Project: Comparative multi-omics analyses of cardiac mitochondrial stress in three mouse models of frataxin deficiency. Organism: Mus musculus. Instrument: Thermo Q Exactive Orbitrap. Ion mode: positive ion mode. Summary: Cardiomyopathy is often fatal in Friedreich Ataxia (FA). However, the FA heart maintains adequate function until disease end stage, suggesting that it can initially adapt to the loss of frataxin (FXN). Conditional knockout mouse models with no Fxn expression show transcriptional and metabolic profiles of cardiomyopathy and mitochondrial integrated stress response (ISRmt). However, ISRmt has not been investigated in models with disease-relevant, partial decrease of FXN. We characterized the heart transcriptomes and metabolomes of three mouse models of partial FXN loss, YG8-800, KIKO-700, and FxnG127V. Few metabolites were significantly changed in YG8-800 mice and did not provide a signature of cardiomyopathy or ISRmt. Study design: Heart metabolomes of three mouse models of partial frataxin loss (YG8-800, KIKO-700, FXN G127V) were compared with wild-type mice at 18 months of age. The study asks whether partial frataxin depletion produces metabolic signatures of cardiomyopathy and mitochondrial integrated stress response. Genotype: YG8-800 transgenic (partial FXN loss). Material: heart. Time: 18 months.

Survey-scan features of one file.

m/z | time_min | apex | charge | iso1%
367.016 | 12.11 | 5.0e5 | 1 | 8
171.149 | 12.13 | 1.1e6 | - | -
220.081 | 12.13 | 1.0e6 | 1 | 8
560.078 | 12.16 | 3.4e6 | 1 | 17
325.042 | 12.32 | 2.3e6 | 1 | 9
212.043 | 12.32 | 1.5e6 | 1 | 4
83.060 | 12.34 | 2.5e6 | - | -
305.047 | 12.34 | 1.1e6 | 1 | 7
214.090 | 12.38 | 7.5e5 | - | -
428.036 | 12.40 | 3.2e7 | 1 | 11
855.065 | 12.40 | 1.2e6 | 1 | 27
450.018 | 12.40 | 8.0e5 | 1 | 13
83.060 | 12.42 | 3.1e6 | - | -
241.048 | 12.42 | 7.7e5 | 1 | 6
171.149 | 12.45 | 1.2e6 | - | -
242.642 | 12.45 | 6.1e5 | 2 | 27
175.144 | 12.47 | 2.1e6 | 1 | 9
447.067 | 12.51 | 1.3e6 | 1 | 11
112.087 | 12.51 | 7.8e5 | 1 | 6
608.088 | 12.51 | 7.0e5 | 1 | 22
205.118 | 12.53 | 7.4e5 | 1 | 10
247.093 | 12.59 | 5.0e6 | 1 | 11
204.086 | 12.61 | 2.6e6 | 1 | 8
83.060 | 12.61 | 2.3e6 | - | -
137.046 | 12.61 | 1.7e6 | 1 | 5
186.076 | 12.61 | 7.2e5 | 1 | 8
349.054 | 12.63 | 3.9e6 | 1 | 10
324.058 | 12.67 | 1.8e6 | 1 | 10
416.860 | 12.67 | 5.0e5 | 1 | 5
278.063 | 12.73 | 1.7e6 | 1 | 6
192.032 | 12.73 | 5.1e5 | 1 | 7
283.018 | 12.82 | 1.9e6 | 1 | 6
109.028 | 12.82 | 9.6e5 | 1 | 3
243.026 | 12.84 | 2.4e6 | 1 | 7
203.150 | 12.84 | 1.1e6 | 1 | 10
261.036 | 12.90 | 2.7e6 | 1 | 6
133.080 | 12.95 | 7.2e5 | - | -
132.077 | 13.03 | 1.7e7 | - | -
118.086 | 13.18 | 2.3e6 | - | -
171.149 | 13.27 | 1.0e6 | - | -
364.064 | 13.39 | 3.5e6 | 1 | 10
152.056 | 13.39 | 4.6e5 | 1 | 5
83.060 | 13.41 | 2.0e6 | - | -
283.018 | 13.41 | 1.5e6 | 1 | 6
543.048 | 13.41 | 4.7e5 | 1 | 14
278.063 | 13.43 | 3.4e6 | 1 | 7
261.036 | 13.43 | 3.0e6 | 1 | 7
225.015 | 13.43 | 2.0e6 | 1 | 6
243.026 | 13.43 | 2.0e6 | 1 | 7
127.039 | 13.43 | 1.4e6 | 1 | 7
521.066 | 13.43 | 1.2e6 | 1 | 14
207.005 | 13.43 | 5.4e5 | 1 | 6
389.095 | 13.50 | 6.6e5 | 1 | 14
189.159 | 13.52 | 4.4e6 | 1 | 9
357.249 | 13.52 | 3.0e6 | 1 | 19
83.060 | 13.52 | 2.0e6 | - | -
179.128 | 13.54 | 1.2e6 | 2 | 15
171.149 | 13.54 | 1.1e6 | - | -
163.133 | 13.56 | 1.3e6 | - | -
508.002 | 13.60 | 2.0e6 | 1 | 12
744.081 | 13.60 | 7.1e5 | 1 | 25
422.035 | 13.67 | 7.3e5 | 1 | 10
163.133 | 13.69 | 1.3e6 | - | -
247.165 | 13.69 | 6.3e5 | - | -
171.113 | 13.88 | 1.1e6 | - | -
171.149 | 13.88 | 9.8e5 | - | -
83.060 | 13.90 | 1.9e6 | - | -
613.158 | 13.93 | 4.5e6 | 1 | 24
191.139 | 13.93 | 2.8e6 | 1 | 8
635.140 | 13.97 | 5.4e5 | 1 | 25
171.149 | 13.99 | 1.0e6 | - | -
147.076 | 14.01 | 4.7e6 | - | -
162.112 | 14.01 | 4.3e6 | - | -
132.077 | 14.03 | 6.7e7 | - | -
132.077 | 14.10 | 1.3e8 | 1 | 0
162.112 | 14.10 | 1.3e7 | 1 | 7
126.022 | 14.10 | 5.9e6 | 1 | 2
147.076 | 14.10 | 5.9e6 | 1 | 5
133.080 | 14.10 | 5.3e6 | 1 | 1
118.086 | 14.10 | 3.3e6 | 1 | 5
204.123 | 14.10 | 3.0e6 | 1 | 10
130.050 | 14.10 | 2.1e6 | 1 | 5
160.133 | 14.10 | 2.0e6 | 1 | 7
229.154 | 14.10 | 1.9e6 | 1 | 11
348.070 | 14.10 | 1.5e6 | 1 | 10
133.074 | 14.10 | 1.3e6 | 1 | 2
148.060 | 14.10 | 1.3e6 | 1 | 6
171.149 | 14.10 | 1.1e6 | - | -
258.110 | 14.10 | 5.2e5 | - | -
123.055 | 14.14 | 1.7e6 | - | -
133.097 | 14.18 | 9.1e5 | - | -
161.128 | 14.21 | 8.3e5 | - | -
132.077 | 14.25 | 1.1e7 | - | -
163.133 | 14.25 | 1.3e6 | - | -
133.097 | 14.25 | 1.1e6 | 1 | 5
171.113 | 14.25 | 1.1e6 | - | -
189.134 | 14.25 | 7.6e5 | 1 | 7
116.070 | 14.27 | 9.1e5 | 1 | 6
667.082 | 14.29 | 1.4e6 | 1 | 20
161.128 | 14.40 | 3.1e6 | 1 | 8
163.133 | 14.42 | 1.3e6 | - | -
368.040 | 14.62 | 3.7e6 | 1 | 9
390.022 | 14.62 | 6.5e5 | 1 | 10
385.067 | 14.62 | 4.8e5 | 1 | 9
444.031 | 14.73 | 1.2e6 | 1 | 10
338.030 | 14.73 | 5.1e5 | 1 | 7
132.077 | 14.75 | 4.4e6 | - | -
171.113 | 14.75 | 1.1e6 | - | -
246.181 | 14.86 | 7.7e6 | 1 | 12
171.113 | 15.11 | 1.1e6 | - | -
215.016 | 15.11 | 5.1e5 | 1 | 7
163.133 | 15.19 | 1.4e6 | - | -
130.086 | 15.26 | 2.8e6 | - | -
132.077 | 15.26 | 2.3e6 | - | -
148.116 | 15.28 | 1.1e6 | - | -
147.113 | 15.39 | 2.4e7 | 1 | 7
130.086 | 15.39 | 5.2e6 | 1 | 7
358.200 | 15.39 | 1.3e6 | 1 | 14
171.149 | 15.41 | 1.1e6 | - | -
136.062 | 15.43 | 1.8e6 | - | -
171.113 | 15.43 | 1.0e6 | - | -
464.081 | 15.45 | 1.4e6 | 1 | 16
175.119 | 15.52 | 5.5e6 | - | -
175.119 | 15.76 | 3.5e7 | 1 | 7
123.055 | 15.76 | 1.5e6 | - | -
83.060 | 15.80 | 1.4e6 | - | -
136.062 | 15.82 | 1.4e6 | - | -
197.101 | 15.82 | 6.2e5 | 1 | 7
176.116 | 15.85 | 5.2e5 | 1 | 6
118.086 | 15.93 | 2.3e6 | - | -
136.062 | 15.96 | 1.6e6 | - | -
127.098 | 15.96 | 1.2e6 | - | -
130.097 | 15.96 | 1.2e6 | - | -
123.055 | 16.05 | 1.5e6 | - | -
171.113 | 16.09 | 8.6e5 | - | -
136.062 | 16.25 | 1.5e6 | - | -
132.077 | 16.49 | 8.8e5 | - | -
171.113 | 16.49 | 8.7e5 | - | -
128.953 | 17.98 | 7.3e5 | - | -
186.034 | 17.98 | 6.2e5 | 1 | 7
227.060 | 17.98 | 5.5e5 | - | -
165.051 | 18.04 | 6.1e5 | 1 | 4
136.062 | 18.07 | 1.6e6 | - | -
247.093 | 18.11 | 9.7e5 | 1 | 11
171.149 | 18.32 | 6.6e5 | - | -
162.034 | 18.34 | 4.9e5 | - | -
144.982 | 18.41 | 9.7e5 | 1 | 4
132.077 | 18.41 | 7.4e5 | 1 | 4
171.149 | 18.43 | 6.7e5 | - | -
171.149 | 18.50 | 7.1e5 | - | -
163.133 | 18.57 | 2.5e6 | 1 | 9
155.974 | 18.68 | 1.1e6 | 1 | 6
181.028 | 18.68 | 6.4e5 | - | -
165.051 | 18.68 | 5.6e5 | 1 | 9
197.001 | 18.70 | 1.9e6 | 1 | 5
123.079 | 18.83 | 9.0e5 | - | -
124.087 | 18.85 | 1.3e7 | 1 | 7
98.071 | 18.85 | 2.0e6 | - | -
102.066 | 18.85 | 1.0e6 | - | -
137.082 | 18.85 | 9.9e5 | 1 | 6
87.055 | 18.85 | 9.4e5 | - | -
128.082 | 18.85 | 9.2e5 | 1 | 7
155.093 | 18.85 | 6.6e5 | - | -
114.055 | 18.85 | 6.2e5 | - | -
100.050 | 18.85 | 5.4e5 | - | -
159.076 | 18.85 | 4.9e5 | - | -
136.062 | 18.87 | 8.8e6 | 1 | 5
117.066 | 18.87 | 2.9e6 | 1 | 4
113.071 | 18.87 | 2.4e6 | 1 | 6
199.001 | 18.87 | 2.1e6 | 1 | 6
114.066 | 18.87 | 1.8e6 | 1 | 4
101.071 | 18.87 | 1.8e6 | 1 | 4
126.066 | 18.87 | 1.4e6 | - | -
129.066 | 18.87 | 1.1e6 | 1 | 5
103.050 | 18.87 | 1.0e6 | - | -
157.975 | 18.87 | 9.7e5 | - | -
99.055 | 18.87 | 9.3e5 | - | -
140.002 | 18.87 | 9.2e5 | - | -
75.055 | 18.87 | 8.3e5 | - | -
130.061 | 18.87 | 8.1e5 | - | -
131.081 | 18.87 | 8.1e5 | - | -
122.071 | 18.87 | 7.3e5 | 1 | 5
133.061 | 18.87 | 7.2e5 | - | -
153.077 | 18.87 | 6.9e5 | 1 | 7
116.082 | 18.87 | 6.9e5 | - | -
154.977 | 18.87 | 6.4e5 | - | -
170.092 | 18.87 | 6.4e5 | - | -
85.076 | 18.87 | 6.4e5 | - | -
115.050 | 18.87 | 6.2e5 | - | -
196.004 | 18.87 | 5.9e5 | - | -
147.076 | 18.87 | 5.7e5 | - | -
145.061 | 18.87 | 5.4e5 | - | -
111.055 | 18.87 | 5.3e5 | - | -
158.092 | 18.87 | 4.9e5 | - | -
156.077 | 18.89 | 1.4e6 | 1 | 6
141.066 | 18.89 | 7.1e5 | 1 | 6
83.060 | 18.89 | 7.1e5 | - | -
141.077 | 18.89 | 6.0e5 | - | -
168.077 | 18.89 | 5.1e5 | - | -
140.082 | 18.91 | 1.8e6 | 1 | 6
142.061 | 18.91 | 9.4e5 | 1 | 4
144.077 | 18.91 | 9.2e5 | - | -
152.082 | 18.91 | 6.8e5 | 1 | 8
125.071 | 18.91 | 6.2e5 | - | -
143.081 | 18.91 | 5.9e5 | - | -
172.071 | 18.91 | 4.7e5 | - | -
102.055 | 18.95 | 6.9e5 | - | -
130.050 | 18.98 | 4.9e5 | - | -
123.079 | 19.02 | 6.9e5 | - | -
74.060 | 19.06 | 1.1e6 | 1 | 4
73.076 | 19.10 | 1.0e6 | - | -
112.087 | 19.12 | 7.3e5 | - | -
127.061 | 19.12 | 4.8e5 | - | -
114.091 | 19.14 | 2.1e6 | 1 | 7
158.154 | 19.14 | 1.1e6 | - | -
371.315 | 19.14 | 9.6e5 | - | -
132.077 | 19.14 | 6.5e5 | - | -
163.133 | 19.16 | 2.4e6 | - | -
